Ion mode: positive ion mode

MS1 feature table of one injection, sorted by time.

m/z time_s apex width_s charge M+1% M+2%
135.929 422 2.4e1 5 - - -
158.962 422 9.9e1 52 1 15 -
149.989 422 2.9e1 7 - - -
153.959 422 2.6e1 42 - - -
111.519 423 3.9e1 7 - - -
140.996 423 7.5e1 3 - - -
174.954 423 2.4e1 8 - - -
128.950 424 3.1e1 8 - - -
127.965 425 2.4e1 3 - - -
297.078 426 3.2e1 25 - - -
187.921 426 2.9e1 3 - - -
114.960 427 4.4e1 10 - - -
141.985 427 2.7e1 9 - - -
158.000 427 2.5e1 5 - - -
130.967 428 2.4e1 9 - - -
100.959 429 3.5e1 10 - - -
149.024 429 3.7e1 12 - - -
112.517 429 2.2e1 14 - - -
600.290 430 6.3e1 5 1 30 -
128.949 430 3.1e1 4 - - -
141.956 431 5.7e1 23 - - -
128.954 431 3.1e1 7 - - -
178.991 431 5.8e1 16 - - -
124.963 431 2.7e1 8 - - -
102.092 432 2.8e1 18 - - -
116.971 432 3.1e1 7 - - -
113.964 433 6.9e1 60 - - -
126.967 433 2.6e1 10 - - -
209.114 433 6.4e1 3 - - -
135.078 433 3.9e1 4 - - -
156.984 433 3.1e1 7 - - -
112.958 433 2.7e1 8 - - -
135.081 434 3.5e1 4 - - -
156.990 435 4.0e1 10 - - -
323.127 437 2.7e1 5 - - -
114.958 437 4.4e1 9 - - -
187.924 437 3.3e1 14 - - -
178.989 438 5.8e1 13 - - -
141.984 438 3.7e1 13 - - -
135.970 438 3.0e1 20 - - -
